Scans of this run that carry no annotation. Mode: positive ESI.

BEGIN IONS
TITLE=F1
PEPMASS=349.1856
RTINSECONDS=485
349.1844 100
332.3073 13
331.3068 8
313.3137 7
333.3106 5
268.8484 2
END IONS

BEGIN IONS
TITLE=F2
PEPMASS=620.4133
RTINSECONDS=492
620.4095 100
617.9358 8
377.2130 7
133.0813 4
552.3104 4
384.1570 4
333.1721 4
189.0415 4
221.1407 4
375.1955 4
617.3623 4
184.1389 3
618.4218 3
283.2529 3
242.8691 3
308.2260 3
509.4641 3
617.3999 3
310.2884 3
452.9739 3
396.3904 3
225.0630 3
379.3952 3
540.7438 2
END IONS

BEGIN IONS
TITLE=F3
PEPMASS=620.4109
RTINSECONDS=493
620.4155 100
617.4284 6
617.9184 5
477.3488 5
117.1231 5
185.9380 5
617.9706 5
87.0453 5
309.2742 5
614.3605 5
144.0780 4
618.4304 4
197.2278 4
439.3350 4
617.5290 4
593.2176 4
133.0892 4
262.8609 4
152.1554 4
336.8893 4
380.2781 4
266.2560 4
396.3318 3
337.3169 3
333.1850 3
393.9598 3
END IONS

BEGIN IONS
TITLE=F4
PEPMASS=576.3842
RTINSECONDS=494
576.3849 100
574.4042 6
87.0440 5
506.8705 4
249.1539 4
311.1183 3
448.2486 3
496.7716 3
573.4061 3
557.3820 3
559.5158 3
551.7684 3
479.0997 3
436.2209 2
441.3332 2
177.1151 2
486.3079 2
557.2979 2
569.3112 2
177.1628 2
322.8488 2
559.7597 2
422.2469 2
567.2977 2
END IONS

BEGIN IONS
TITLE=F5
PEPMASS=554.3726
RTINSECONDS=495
554.3740 100
133.0916 12
418.9997 10
391.8526 8
551.6345 8
460.7980 8
282.2396 7
481.4931 7
401.8414 7
537.5042 7
538.5126 7
221.1386 6
109.1016 6
134.0870 6
243.1186 6
242.8497 6
343.8315 6
295.2329 6
399.2703 5
418.3539 5
314.9059 5
414.3391 5
478.8212 5
551.4109 5
444.7625 5
415.4709 5
326.7952 4
385.7434 4
END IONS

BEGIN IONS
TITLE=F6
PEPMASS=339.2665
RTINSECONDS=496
339.2694 100
321.2006 6
END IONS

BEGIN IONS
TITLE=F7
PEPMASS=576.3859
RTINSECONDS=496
576.3841 100
276.1720 7
89.0585 5
161.1009 5
133.0830 5
565.3843 4
384.8349 4
469.3704 4
207.0511 4
555.4155 4
527.3025 3
139.1470 3
121.9584 3
424.3016 3
134.0913 3
573.4398 3
558.4865 3
574.3796 3
557.4200 3
558.1214 3
355.3219 3
322.8742 3
333.1638 2
525.2721 2
464.7021 2
463.2484 2
573.3962 2
574.3348 2
END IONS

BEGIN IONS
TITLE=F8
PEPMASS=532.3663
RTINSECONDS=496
532.3588 100
512.2674 11
89.0592 11
513.4203 9
404.8763 8
266.2578 8
470.8388 7
393.1673 7
303.1115 7
201.0741 6
247.1300 6
515.7775 6
530.3818 6
133.0834 6
425.3494 6
507.4250 6
183.2125 6
339.2874 6
177.1145 6
394.2066 6
530.3448 6
530.4861 5
459.2700 5
386.3686 5
191.1417 5
290.9622 4
529.3494 3
404.0400 3
END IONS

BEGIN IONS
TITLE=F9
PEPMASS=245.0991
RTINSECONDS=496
221.1469 100
100.9729 87
209.0242 66
204.1497 51
END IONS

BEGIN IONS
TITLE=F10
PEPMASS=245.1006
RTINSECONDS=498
245.0987 100
176.1284 17
194.1372 15
173.9575 13
124.0886 11
238.9171 11
221.1487 10
141.9935 9
163.1019 6
212.1298 4
END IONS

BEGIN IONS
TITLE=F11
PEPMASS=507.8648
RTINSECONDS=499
341.3381 100
89.0590 91
249.0041 78
119.0965 70
386.3792 66
340.8191 65
207.0485 61
505.3478 61
505.4316 50
133.0898 48
298.2733 47
177.1177 45
321.1974 43
157.1221 41
80.9519 39
451.2956 38
446.0683 37
437.2429 36
446.7072 35
506.3332 35
373.8217 33
200.9461 32
484.3674 32
371.9140 30
471.3214 28
373.4328 13
372.8440 12
505.1358 10
END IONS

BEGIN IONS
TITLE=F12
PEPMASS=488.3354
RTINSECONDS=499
488.3314 100
221.1381 19
133.0915 16
285.1857 16
364.2772 15
226.9514 15
290.0517 13
385.3032 13
440.7871 12
477.8489 12
423.2394 12
469.3598 11
284.8135 11
251.1245 11
312.8760 9
353.8514 4
END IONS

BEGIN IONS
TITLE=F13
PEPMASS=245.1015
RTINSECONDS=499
245.0995 100
203.1419 5
END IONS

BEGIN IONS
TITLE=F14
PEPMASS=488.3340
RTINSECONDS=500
488.3306 100
376.8833 17
177.1180 12
308.9008 11
481.2620 9
346.7914 9
422.8034 8
467.3533 8
233.0958 8
473.3138 8
149.1194 7
444.8792 7
446.6719 7
235.1305 7
352.3510 6
318.2549 6
486.3138 6
283.2656 6
181.1964 5
191.8982 5
467.4644 5
233.1339 5
330.8843 5
477.1820 5
469.2547 4
482.2548 4
362.7523 3
477.9258 3
END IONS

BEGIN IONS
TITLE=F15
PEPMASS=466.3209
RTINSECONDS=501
466.3194 100
464.2354 53
440.8370 50
273.0945 41
399.9699 41
284.8074 41
389.3742 38
221.1377 33
392.6675 28
284.1753 28
400.8120 26
183.0450 24
392.2119 24
162.9678 23
392.8774 19
END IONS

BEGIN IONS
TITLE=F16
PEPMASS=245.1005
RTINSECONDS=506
245.0978 100
202.1410 25
176.9230 19
END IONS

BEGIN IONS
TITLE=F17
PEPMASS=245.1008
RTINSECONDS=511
245.0978 100
160.0913 14
210.9296 14
124.0844 10
END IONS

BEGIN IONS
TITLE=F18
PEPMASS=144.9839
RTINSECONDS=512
121.9658 100
144.9807 64
103.9554 17
100.8872 5
END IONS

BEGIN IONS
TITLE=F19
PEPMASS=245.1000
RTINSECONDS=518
245.1002 100
158.9595 14
184.8886 13
END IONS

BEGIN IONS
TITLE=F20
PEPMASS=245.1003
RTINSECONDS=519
245.0997 100
151.0537 19
177.0126 14
109.9715 14
107.9686 12
177.0482 3
END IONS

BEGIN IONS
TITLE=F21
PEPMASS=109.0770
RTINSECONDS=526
109.0751 100
108.0812 40
109.1542 36
109.0989 15
END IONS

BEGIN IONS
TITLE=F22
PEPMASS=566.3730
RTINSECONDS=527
566.3723 100
310.3103 47
282.2767 36
227.2023 24
311.3141 20
531.3463 17
228.2038 10
299.2913 9
309.3293 9
283.2875 8
97.9654 7
563.3796 7
282.3120 7
271.1535 6
519.0869 6
447.3310 6
482.1218 6
281.2958 6
443.3011 5
227.1746 5
232.1260 5
340.7876 5
557.3619 5
267.2042 5
359.2804 4
563.4440 4
532.7263 4
535.3877 4
END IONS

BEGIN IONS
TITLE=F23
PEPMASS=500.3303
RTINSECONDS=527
500.3362 100
158.9693 29
274.9510 27
436.8664 20
288.7277 19
360.7869 17
82.9448 16
183.1732 16
438.8247 15
497.3244 14
278.9003 13
459.8918 5
END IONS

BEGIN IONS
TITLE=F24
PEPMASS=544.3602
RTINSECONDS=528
544.3549 100
227.1996 47
531.3484 36
228.1987 19
531.1984 12
374.9023 11
487.3235 11
108.0888 11
417.1919 9
158.9600 9
542.3840 9
542.8396 9
443.2908 9
542.6249 9
182.9548 9
487.5330 8
298.2762 8
482.7199 8
533.3552 8
420.3676 7
481.7839 7
488.3275 7
453.7752 7
366.7975 7
419.2206 7
500.7585 6
444.2616 6
230.2039 6
END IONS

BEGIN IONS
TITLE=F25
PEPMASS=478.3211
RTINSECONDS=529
365.1635 100
421.2241 47
362.8211 35
478.3197 33
253.0393 29
430.8198 29
222.9031 26
185.8924 25
439.8275 23
309.1082 22
344.8116 22
476.3477 22
137.1334 20
255.0403 18
384.7694 16
384.1375 16
91.0501 16
80.9467 16
417.4081 15
460.8493 15
476.2839 15
435.8616 15
311.3023 14
337.0475 13
325.1126 12
458.8000 12
384.0232 11
366.1616 9
END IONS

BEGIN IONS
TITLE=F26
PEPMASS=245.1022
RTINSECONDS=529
245.0985 100
139.0974 14
182.0564 10
END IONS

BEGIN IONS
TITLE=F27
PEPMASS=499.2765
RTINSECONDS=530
499.2731 100
398.8389 28
273.1760 25
497.2354 23
340.8745 22
435.7506 21
162.9065 17
322.8690 17
455.3213 15
442.7602 12
497.3780 12
320.8624 11
437.8624 11
99.0486 9
367.1653 9
437.3048 6
END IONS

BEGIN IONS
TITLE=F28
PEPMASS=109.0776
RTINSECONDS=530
109.0767 100
108.0804 35
END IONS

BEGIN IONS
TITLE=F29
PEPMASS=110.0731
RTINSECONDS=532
110.0708 100
109.0733 12
END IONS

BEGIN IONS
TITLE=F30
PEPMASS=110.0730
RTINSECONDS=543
109.0789 100
110.0725 79
END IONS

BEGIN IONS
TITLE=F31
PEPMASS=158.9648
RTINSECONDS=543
90.9786 100
END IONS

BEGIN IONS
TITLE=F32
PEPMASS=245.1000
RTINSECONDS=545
245.0990 100
124.0886 23
175.9524 18
END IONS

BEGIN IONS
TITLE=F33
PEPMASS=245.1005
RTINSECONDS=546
245.0995 100
158.9626 17
205.1191 17
124.0876 14
162.9083 14
END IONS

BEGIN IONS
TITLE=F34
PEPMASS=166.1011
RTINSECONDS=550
124.0867 100
125.0653 50
89.0638 49
98.9196 11
END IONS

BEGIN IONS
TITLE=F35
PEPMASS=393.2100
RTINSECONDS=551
393.2066 100
176.9785 24
90.9764 23
167.0318 23
262.8693 23
158.9622 22
317.1555 19
254.9137 17
208.9103 15
323.2200 14
226.9483 13
180.8914 11
END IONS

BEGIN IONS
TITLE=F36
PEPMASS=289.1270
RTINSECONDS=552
289.1257 100
287.1107 16
132.9864 12
287.1516 12
241.9151 6
END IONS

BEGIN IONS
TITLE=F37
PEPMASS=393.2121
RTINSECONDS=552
393.2103 100
158.9634 49
226.9446 29
90.9754 24
240.9356 20
254.9905 19
326.8770 19
324.9561 17
157.0767 15
391.1985 11
222.9772 11
355.4168 8
223.0128 7
168.0987 5
353.3272 5
END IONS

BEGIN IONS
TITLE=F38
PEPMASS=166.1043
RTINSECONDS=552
124.0827 100
125.0848 83
105.1266 12
END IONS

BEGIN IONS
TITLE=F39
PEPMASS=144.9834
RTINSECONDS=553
121.9674 100
144.9860 96
131.9627 14
122.9695 9
END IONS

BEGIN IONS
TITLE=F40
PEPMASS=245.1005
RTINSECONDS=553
245.1011 100
124.0864 13
229.1519 8
END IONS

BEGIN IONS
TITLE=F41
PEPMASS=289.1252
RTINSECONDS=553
289.1257 100
184.8903 17
287.1647 15
275.1136 9
222.9088 7
END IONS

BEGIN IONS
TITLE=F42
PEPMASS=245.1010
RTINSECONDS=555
245.1041 100
201.1002 12
175.9481 10
END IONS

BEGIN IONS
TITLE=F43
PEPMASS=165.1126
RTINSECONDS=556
165.1097 100
149.0803 52
125.0808 21
END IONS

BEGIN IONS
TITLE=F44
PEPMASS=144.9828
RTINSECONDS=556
144.9813 100
121.9668 91
123.9660 17
103.9613 14
128.1444 13
END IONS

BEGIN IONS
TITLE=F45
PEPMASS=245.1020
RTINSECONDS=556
245.1012 100
124.0840 34
88.0766 17
178.0526 12
186.1249 10
126.8438 3
END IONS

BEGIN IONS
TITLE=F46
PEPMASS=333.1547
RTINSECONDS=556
333.1520 100
331.2080 37
200.8627 19
251.2191 19
217.0778 6
241.2021 6
END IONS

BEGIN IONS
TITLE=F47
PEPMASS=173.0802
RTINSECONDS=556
173.0762 100
173.1454 35
172.9805 31
172.2691 4
END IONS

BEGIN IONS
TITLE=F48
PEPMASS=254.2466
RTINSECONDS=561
254.2454 100
184.8849 29
239.1545 12
252.2332 9
END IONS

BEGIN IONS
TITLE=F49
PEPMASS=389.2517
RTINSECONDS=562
389.2484 100
387.2361 99
299.0647 15
324.8377 13
373.3660 4
END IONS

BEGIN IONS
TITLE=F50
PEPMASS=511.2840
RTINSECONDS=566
142.9386 100
305.1569 31
429.0763 22
90.9731 22
282.2799 21
508.5805 21
330.8465 18
323.0021 18
343.0346 18
325.9002 17
364.8478 14
253.0060 13
444.9619 13
158.9661 12
472.3787 12
509.4683 12
362.8339 11
468.3954 11
178.9599 11
470.3858 9
469.3867 8
422.8142 6
END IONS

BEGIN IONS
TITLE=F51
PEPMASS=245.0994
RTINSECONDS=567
245.1001 100
107.9612 18
184.8921 12
165.1189 11
228.1312 11
176.0638 10
END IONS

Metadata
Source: Homo sapiens
Instrument: maXis
Preparation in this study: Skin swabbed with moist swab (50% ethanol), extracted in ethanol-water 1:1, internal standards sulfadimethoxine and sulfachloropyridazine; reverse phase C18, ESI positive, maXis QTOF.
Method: C18 reverse phase, ESI positive, maXis
Clinical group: healthy
Material: facial skin swab
Extract: ethanol-water 1:1
Data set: Shiseido skin samples
